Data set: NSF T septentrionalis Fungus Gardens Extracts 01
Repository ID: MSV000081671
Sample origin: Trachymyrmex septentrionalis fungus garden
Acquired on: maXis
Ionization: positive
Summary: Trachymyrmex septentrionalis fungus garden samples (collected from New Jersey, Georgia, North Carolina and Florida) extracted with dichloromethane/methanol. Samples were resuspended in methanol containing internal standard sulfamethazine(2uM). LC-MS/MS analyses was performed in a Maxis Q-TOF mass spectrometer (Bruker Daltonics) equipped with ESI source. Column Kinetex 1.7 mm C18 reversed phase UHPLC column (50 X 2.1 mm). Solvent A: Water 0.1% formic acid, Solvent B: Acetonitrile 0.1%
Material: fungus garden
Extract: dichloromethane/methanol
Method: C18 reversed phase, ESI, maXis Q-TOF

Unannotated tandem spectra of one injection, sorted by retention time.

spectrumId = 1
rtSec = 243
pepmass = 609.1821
#m/z (Th),abundance
211.049,0.09
223.114,0.08
255.092,0.12
263.135,0.10
265.074,0.23
269.015,0.08
275.181,0.10
279.158,0.10
285.115,0.09
287.171,0.08
301.070,1.00
303.039,0.12
331.129,0.08
335.182,0.09
337.199,0.09
345.215,0.08
346.676,0.10
347.108,0.10
351.083,0.14
377.164,0.12
384.033,0.12
391.065,0.14
391.157,0.08
409.830,0.13
411.111,0.10
412.154,0.14
415.064,0.09
421.214,0.09
435.119,0.08
444.171,0.08
479.203,0.14
496.336,0.11
522.103,0.10
543.288,0.09
557.546,0.10
606.292,0.09

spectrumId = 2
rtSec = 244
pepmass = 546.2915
#m/z (Th),abundance
174.082,0.06
187.109,0.02
201.112,0.03
209.085,0.03
222.157,0.03
227.113,0.03
247.125,0.04
261.085,0.03
282.164,0.03
284.110,0.03
284.193,0.10
285.185,0.03
291.176,0.04
293.962,0.03
302.196,1.00
303.137,0.04
303.200,0.12
303.238,0.04
304.744,0.03
308.054,0.02
327.037,0.04
331.066,0.03
333.415,0.03
350.167,0.02
364.975,0.03
382.041,0.03
401.027,0.03
404.126,0.04
441.182,0.05
442.282,0.04
453.947,0.03
460.559,0.05
502.181,0.03
507.932,0.02
511.264,0.03
543.307,0.04

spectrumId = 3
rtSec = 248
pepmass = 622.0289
#m/z (Th),abundance
175.111,0.10
192.986,0.09
201.096,0.11
215.142,0.18
220.032,0.15
233.053,0.22
234.053,0.15
265.082,0.25
291.157,0.10
291.200,0.09
294.089,0.11
301.149,0.10
323.148,0.11
339.216,0.14
359.212,0.10
378.044,0.09
396.201,0.11
399.180,0.10
433.306,0.14
441.251,0.11
447.106,0.10
448.070,0.09
448.243,0.09
461.061,0.15
492.778,0.11
497.284,0.14
499.311,0.10
507.149,0.13
517.007,0.11
538.183,0.11
539.979,0.11
551.302,0.11
565.326,0.09
569.226,0.10
603.241,0.10
622.026,1.00

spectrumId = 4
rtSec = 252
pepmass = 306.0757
#m/z (Th),abundance
179.075,0.02
181.107,0.01
191.063,0.01
205.065,0.01
207.068,0.01
217.055,0.01
221.046,0.01
232.078,0.01
234.053,0.01
235.057,0.01
259.096,0.01
261.152,0.01
262.049,0.01
263.059,0.40
264.062,0.06
265.058,0.02
288.098,0.01
291.051,0.14
291.225,0.01
292.036,0.01
306.076,1.00

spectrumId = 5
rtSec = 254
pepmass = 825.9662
#m/z (Th),abundance
195.140,0.06
214.073,0.05
231.103,0.04
243.133,0.06
256.107,0.05
267.092,0.05
319.088,0.06
355.189,0.04
359.151,0.04
387.137,0.04
397.474,0.05
495.128,0.06
517.204,0.04
539.034,0.04
559.028,0.04
577.489,0.05
582.858,0.04
599.076,0.05
605.169,0.06
612.297,0.05
615.126,0.04
618.160,0.05
622.144,0.04
631.617,0.05
635.314,0.07
648.400,0.08
654.343,0.05
657.062,0.05
727.204,0.06
739.194,0.04
766.252,0.04
791.074,0.06
814.036,0.06
816.059,0.07
822.007,0.12
825.968,1.00

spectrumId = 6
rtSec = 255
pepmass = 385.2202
#m/z (Th),abundance
206.963,0.12
207.915,0.08
208.236,0.05
209.131,0.04
215.080,0.08
227.074,0.07
236.124,0.09
243.131,0.11
251.090,0.13
254.011,0.07
254.096,0.08
255.115,0.07
256.091,0.05
257.034,0.07
261.138,0.12
276.275,0.07
281.082,0.15
283.999,0.13
290.125,0.07
291.152,0.09
293.139,0.11
310.941,0.08
320.044,0.10
324.999,0.06
327.088,0.06
337.132,0.07
341.043,0.07
342.244,0.09
348.957,0.10
373.114,0.10
376.865,0.07
383.221,0.08
385.218,1.00

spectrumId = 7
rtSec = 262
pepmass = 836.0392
#m/z (Th),abundance
203.085,0.19
253.105,0.13
255.116,0.23
384.760,0.24
394.994,0.18
397.125,0.20
403.116,0.17
405.311,0.12
419.174,0.19
435.136,0.14
439.096,0.13
462.361,0.24
474.353,0.14
512.162,0.16
523.952,0.17
540.884,0.14
547.201,0.12
549.131,0.15
564.156,0.13
577.939,0.14
579.141,0.13
589.622,0.16
622.381,0.14
623.167,0.14
625.316,0.13
631.205,0.22
676.971,0.12
677.233,0.12
703.152,0.13
713.724,0.11
718.234,0.20
779.242,0.17
782.255,0.18
808.011,1.00
809.009,0.12
834.344,0.15

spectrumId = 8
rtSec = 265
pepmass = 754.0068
#m/z (Th),abundance
198.083,0.11
243.049,0.15
250.996,0.16
273.130,0.12
275.146,0.09
298.145,0.12
301.145,0.12
315.130,0.12
347.111,0.09
367.027,0.25
407.121,0.13
431.105,0.14
447.087,0.10
455.013,0.11
461.206,0.13
462.150,0.12
486.931,0.14
488.561,0.10
491.153,0.15
496.088,0.10
509.205,0.10
522.227,0.11
531.079,0.12
537.091,0.13
567.213,0.14
568.246,0.11
612.212,0.10
613.193,0.12
627.308,0.12
647.687,0.10
685.310,0.10
711.958,1.00
712.041,0.10
712.897,0.16
712.954,0.23
713.964,0.15

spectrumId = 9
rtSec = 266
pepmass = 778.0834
#m/z (Th),abundance
169.005,0.12
209.134,0.18
243.111,0.14
263.075,0.15
331.159,0.16
389.010,0.23
397.259,0.13
399.032,0.18
416.140,0.16
428.930,0.11
435.244,0.17
477.662,0.12
501.279,0.12
502.677,0.14
509.674,0.11
535.102,0.11
557.205,0.13
567.315,0.14
579.499,0.18
584.243,0.11
586.699,0.12
594.190,0.14
603.655,0.19
605.361,0.12
614.233,0.17
615.087,0.11
626.625,0.12
634.885,0.11
652.765,0.14
659.395,0.18
693.992,1.00
725.820,0.14
727.156,0.11
736.034,0.15
738.328,0.12
755.216,0.12

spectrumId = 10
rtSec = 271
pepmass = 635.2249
#m/z (Th),abundance
223.071,0.16
227.106,0.13
230.128,0.14
230.197,0.13
235.079,0.13
241.039,0.13
246.955,0.13
248.072,0.13
256.055,0.15
269.114,0.21
277.075,0.20
279.096,1.00
280.109,0.13
297.050,0.17
311.113,0.13
327.072,0.15
329.076,0.88
329.135,0.17
330.083,0.13
335.146,0.13
347.155,0.17
364.336,0.15
380.186,0.16
396.085,0.22
425.085,0.15
425.190,0.16
438.156,0.18
456.892,0.14
485.253,0.17
493.154,0.13
501.313,0.15
527.919,0.15
552.292,0.17
575.205,0.14
633.144,0.13
633.320,0.14

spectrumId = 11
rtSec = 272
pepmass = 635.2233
#m/z (Th),abundance
202.052,0.12
233.121,0.17
257.110,0.14
264.020,0.13
265.075,0.19
269.097,0.15
279.095,1.00
280.107,0.17
309.128,0.24
313.043,0.13
315.063,0.13
319.146,0.24
327.113,0.16
328.070,0.14
329.136,0.20
330.139,0.18
335.184,0.19
345.008,0.18
385.093,0.17
425.976,0.12
437.897,0.13
455.142,0.14
456.115,0.14
461.166,0.18
481.298,0.17
493.285,0.14
502.126,0.19
502.312,0.20
526.074,0.19
534.870,0.14
538.241,0.12
541.157,0.12
543.165,0.12
573.265,0.12
614.380,0.12
633.388,0.16

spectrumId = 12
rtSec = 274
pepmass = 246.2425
#m/z (Th),abundance
172.093,0.10
173.093,0.11
173.135,0.11
175.075,0.04
183.118,0.07
228.235,0.32
244.206,0.11
246.245,1.00

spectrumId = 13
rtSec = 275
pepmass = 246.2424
#m/z (Th),abundance
174.101,0.08
181.103,0.06
183.119,0.11
186.099,0.06
187.110,0.12
199.076,0.08
199.133,0.05
203.218,0.10
211.113,0.08
228.233,0.30
230.064,0.08
233.141,0.04
242.014,0.07
246.239,1.00

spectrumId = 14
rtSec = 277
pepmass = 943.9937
#m/z (Th),abundance
219.170,0.11
229.116,0.09
251.134,0.09
306.124,0.08
319.224,0.13
372.162,0.12
395.487,0.09
403.165,0.10
412.180,0.09
419.122,0.16
424.476,0.10
426.155,0.14
442.477,0.11
445.164,0.09
446.185,0.10
451.479,0.08
480.486,0.09
524.777,0.12
534.110,0.11
547.557,0.09
551.226,0.09
552.260,0.09
583.055,0.10
625.775,0.09
643.359,0.08
659.159,0.10
681.180,0.09
696.800,0.08
702.151,0.08
705.844,0.10
731.270,0.16
751.286,0.09
815.216,0.10
901.999,0.14
925.328,0.12
943.995,1.00

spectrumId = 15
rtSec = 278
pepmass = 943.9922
#m/z (Th),abundance
210.036,0.08
294.178,0.09
303.204,0.07
353.039,0.09
395.482,0.10
416.203,0.08
424.477,0.13
424.976,0.08
442.485,0.13
445.071,0.09
451.490,0.12
456.999,0.08
457.181,0.07
470.226,0.07
473.285,0.09
479.948,0.12
480.499,0.09
514.223,0.07
523.213,0.11
535.171,0.07
549.065,0.07
561.302,0.07
617.174,0.12
654.106,0.07
663.342,0.10
668.984,0.10
699.092,0.09
718.074,0.12
724.568,0.09
798.785,0.09
800.264,0.08
806.116,0.08
814.823,0.09
901.982,0.07
910.827,0.08
943.990,1.00

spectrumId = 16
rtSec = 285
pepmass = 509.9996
#m/z (Th),abundance
169.097,0.26
209.139,0.24
222.072,0.29
223.098,0.21
225.169,0.28
251.133,0.27
255.103,0.27
266.119,0.38
271.118,0.23
291.084,0.24
295.023,0.26
300.080,0.23
311.151,0.34
319.200,0.38
323.192,0.22
342.999,0.25
372.141,0.27
386.980,0.30
395.484,1.00
403.121,0.23
407.701,0.32
421.179,0.21
423.456,0.20
424.471,0.38
430.856,0.22
433.938,0.32
442.489,0.77
451.512,0.44
467.167,0.30
475.163,0.22
480.480,0.40

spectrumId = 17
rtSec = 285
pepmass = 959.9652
#m/z (Th),abundance
287.064,0.21
322.005,0.33
369.022,0.16
391.267,0.15
401.112,0.19
444.185,0.22
459.196,0.25
468.529,0.16
486.062,0.18
489.494,0.17
508.767,0.16
514.221,0.16
560.304,0.18
578.190,0.18
586.775,0.18
587.360,0.19
625.695,0.18
626.204,0.15
626.305,0.21
634.994,0.17
635.315,0.15
642.057,0.19
645.151,0.16
655.228,0.19
667.789,0.20
671.361,0.24
706.543,0.21
710.719,0.16
715.255,0.16
721.220,0.17
724.209,0.15
743.046,0.15
754.619,0.21
786.080,0.17
901.991,0.19
957.991,1.00

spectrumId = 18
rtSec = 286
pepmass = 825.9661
#m/z (Th),abundance
181.100,0.08
191.074,0.05
222.900,0.05
230.135,0.04
263.102,0.04
265.100,0.05
301.135,0.04
310.995,0.06
333.231,0.05
363.018,0.04
395.193,0.05
418.147,0.06
419.241,0.07
431.156,0.04
450.122,0.07
453.856,0.06
485.206,0.04
487.539,0.05
503.241,0.05
508.226,0.04
512.197,0.05
549.888,0.04
568.262,0.06
642.879,0.07
658.857,0.05
660.025,0.04
673.008,0.04
675.918,0.07
677.313,0.04
720.943,0.06
773.012,0.04
775.098,0.04
794.519,0.04
822.021,0.05
822.990,0.05
825.964,1.00

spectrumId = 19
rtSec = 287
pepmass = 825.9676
#m/z (Th),abundance
247.997,0.06
257.106,0.06
259.082,0.04
263.154,0.05
290.057,0.05
303.083,0.05
305.116,0.05
309.099,0.05
323.069,0.05
325.238,0.05
371.150,0.05
375.179,0.04
382.948,0.05
433.212,0.05
457.100,0.07
458.965,0.05
467.169,0.05
479.327,0.06
511.227,0.05
528.127,0.05
541.097,0.07
554.448,0.04
571.292,0.05
582.920,0.06
642.998,0.05
653.221,0.05
692.583,0.04
693.942,0.06
735.227,0.05
756.389,0.04
809.326,0.05
822.009,0.16
823.005,0.13
823.206,0.06
824.014,0.09
825.968,1.00

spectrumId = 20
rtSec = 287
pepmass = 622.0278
#m/z (Th),abundance
197.092,0.14
200.068,0.14
209.009,0.13
229.116,0.10
267.078,0.10
281.168,0.08
283.180,0.14
287.120,0.10
312.116,0.16
336.201,0.08
337.195,0.09
394.966,0.10
436.350,0.08
445.078,0.09
449.195,0.10
454.010,0.10
457.189,0.12
459.205,0.10
464.162,0.11
469.657,0.12
483.293,0.12
490.906,0.10
506.700,0.13
511.153,0.09
521.266,0.10
522.951,0.09
527.992,0.09
536.959,0.09
540.011,0.21
544.302,0.09
549.251,0.09
550.334,0.08
591.397,0.11
600.055,0.14
619.367,0.09
622.032,1.00

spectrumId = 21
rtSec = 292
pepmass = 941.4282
#m/z (Th),abundance
225.130,0.05
269.116,0.21
270.112,0.07
321.094,0.05
329.135,1.00
330.142,0.12
347.146,0.38
382.902,0.04
398.283,0.04
405.015,0.04
420.079,0.04
425.079,0.04
425.207,0.04
431.241,0.04
451.491,0.04
468.165,0.05
480.482,0.06
489.498,0.04
498.990,0.04
510.205,0.04
562.797,0.04
601.226,0.04
608.152,0.04
634.292,0.07
642.353,0.04
657.976,0.04
681.306,0.04
683.040,0.05
692.712,0.07
727.343,0.04
733.225,0.04
761.208,0.04
785.237,0.05
790.002,0.06
834.612,0.05
906.397,0.04

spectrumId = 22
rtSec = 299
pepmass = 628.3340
#m/z (Th),abundance
174.081,0.04
175.078,0.04
183.116,0.05
197.134,0.05
221.122,0.04
229.123,0.09
257.012,0.03
269.106,0.05
274.183,0.04
284.188,0.04
285.213,0.05
300.098,0.05
302.198,1.00
303.177,0.04
303.204,0.08
304.201,0.10
310.912,0.03
323.123,0.03
329.050,0.05
334.138,0.03
338.179,0.03
375.062,0.04
377.127,0.04
401.172,0.05
408.906,0.06
411.229,0.05
428.237,0.16
454.990,0.04
465.125,0.04
467.013,0.03
482.103,0.03
492.741,0.04
526.118,0.04
578.279,0.04
625.325,0.04
628.332,0.29

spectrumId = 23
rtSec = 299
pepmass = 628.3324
#m/z (Th),abundance
188.127,0.08
209.120,0.08
223.068,0.06
229.202,0.07
230.123,0.08
251.139,0.07
261.112,0.10
267.158,0.07
281.157,0.09
284.184,0.18
287.132,0.08
293.142,0.10
294.174,0.06
302.197,1.00
303.198,0.07
304.190,0.07
312.180,0.10
323.139,0.09
337.418,0.12
354.680,0.06
361.043,0.08
367.973,0.07
383.197,0.08
395.094,0.09
409.219,0.06
415.760,0.07
428.227,0.15
434.098,0.09
455.281,0.08
483.512,0.06
498.920,0.06
548.969,0.06
554.110,0.08
559.226,0.09
578.216,0.09
628.334,0.24

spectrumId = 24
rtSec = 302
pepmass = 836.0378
#m/z (Th),abundance
195.138,0.10
207.070,0.16
247.133,0.12
272.846,0.08
333.221,0.09
352.805,0.10
355.063,0.11
362.025,0.10
371.137,0.09
376.066,0.10
377.204,0.12
401.021,0.09
512.192,0.11
516.145,0.10
518.807,0.09
525.254,0.10
529.278,0.10
565.635,0.10
572.042,0.12
580.912,0.10
584.240,0.11
599.032,0.09
635.241,0.09
650.113,0.10
653.060,0.12
653.205,0.09
682.033,0.10
688.402,0.10
713.090,0.09
798.165,0.13
798.883,0.18
808.001,1.00
832.920,0.10
833.506,0.09
834.155,0.11
836.034,0.79

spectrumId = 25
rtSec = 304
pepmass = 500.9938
#m/z (Th),abundance
187.147,0.11
190.168,0.11
192.096,0.09
202.128,0.10
205.125,0.14
216.947,0.11
227.103,0.09
235.172,0.16
239.162,0.15
242.085,0.09
251.072,0.09
257.190,0.13
261.165,0.10
262.154,0.12
276.171,0.10
288.175,0.10
297.163,0.13
317.111,0.13
327.194,0.10
329.991,0.13
351.040,0.11
356.835,0.13
362.907,0.14
385.352,0.13
399.312,0.10
414.973,0.13
424.466,0.19
440.278,0.14
442.483,0.15
449.314,0.13
451.505,0.19
465.204,0.11
467.335,0.10
469.211,0.13
498.504,0.11
499.288,1.00

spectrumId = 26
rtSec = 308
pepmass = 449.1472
#m/z (Th),abundance
201.128,0.08
203.142,0.15
227.044,0.06
235.117,0.06
239.109,0.08
246.891,0.07
251.100,0.09
279.026,0.07
282.145,0.12
283.148,0.09
291.130,0.06
295.119,0.10
307.010,0.09
311.059,0.08
313.119,0.08
317.241,0.07
337.027,1.00
337.096,0.10
338.003,0.05
338.033,0.06
345.165,0.06
355.038,0.07
355.130,0.10
374.995,0.04
389.002,0.07
393.083,0.51
394.089,0.12
395.097,0.09
397.166,0.05
411.365,0.05
447.246,0.14

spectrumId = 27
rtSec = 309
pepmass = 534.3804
#m/z (Th),abundance
184.076,0.08
195.031,0.09
199.111,0.12
211.070,0.09
249.148,0.09
250.132,0.05
270.173,0.07
275.159,0.06
277.987,0.11
281.195,0.12
311.890,0.08
331.217,0.07
332.908,0.06
337.247,0.08
344.873,0.06
349.259,0.08
351.193,0.11
355.158,0.08
386.263,0.09
387.178,0.05
395.194,0.07
400.860,0.06
419.898,0.09
468.343,0.07
477.273,0.07
483.005,0.07
484.391,0.08
485.332,0.10
487.332,0.05
493.268,0.08
494.931,0.15
500.309,0.05
504.030,0.06
531.322,0.11
532.368,0.10
534.379,1.00

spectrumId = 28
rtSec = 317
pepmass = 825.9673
#m/z (Th),abundance
196.137,0.08
297.170,0.07
308.989,0.09
320.061,0.07
323.106,0.10
327.097,0.07
329.159,0.09
337.151,0.07
393.248,0.06
395.192,0.07
411.071,0.09
438.045,0.07
439.131,0.07
445.921,0.06
458.166,0.08
473.205,0.10
487.079,0.07
518.140,0.07
533.672,0.09
535.140,0.10
548.900,0.10
553.121,0.08
565.954,0.07
575.501,0.07
577.008,0.06
607.167,0.09
649.208,0.08
680.995,0.07
685.081,0.07
700.837,0.07
727.799,0.06
748.903,0.07
749.317,0.07
822.004,0.11
824.063,0.08
825.964,1.00

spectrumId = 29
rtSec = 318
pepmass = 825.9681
#m/z (Th),abundance
172.051,0.05
184.071,0.06
246.111,0.05
255.030,0.05
267.084,0.06
268.991,0.05
351.117,0.05
355.893,0.04
387.193,0.05
421.108,0.06
440.513,0.06
469.664,0.05
496.240,0.05
501.602,0.05
510.595,0.05
515.255,0.05
527.636,0.07
528.167,0.08
549.164,0.05
550.107,0.05
566.530,0.05
584.168,0.04
608.995,0.06
612.666,0.05
668.358,0.05
682.967,0.04
693.944,0.10
698.268,0.05
703.387,0.08
761.428,0.06
787.453,0.04
822.000,0.09
823.026,0.07
823.319,0.05
824.057,0.06
825.967,1.00

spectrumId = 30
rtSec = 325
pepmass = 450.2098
#m/z (Th),abundance
185.098,0.18
188.145,0.34
199.149,0.14
207.078,0.12
207.137,0.11
209.117,0.29
216.099,0.12
218.200,0.11
226.084,0.13
248.914,0.16
265.216,0.09
270.145,0.21
271.152,0.11
283.058,0.18
286.120,0.12
288.885,0.13
294.912,0.09
313.047,0.11
319.189,0.10
330.165,0.37
331.170,0.10
337.213,0.09
354.929,0.09
356.227,0.10
357.038,0.20
370.161,0.13
371.120,0.14
375.176,0.15
390.188,1.00
391.196,0.29
392.207,0.14
409.078,0.22
410.137,0.09
415.138,0.10
447.273,0.17
450.205,0.34
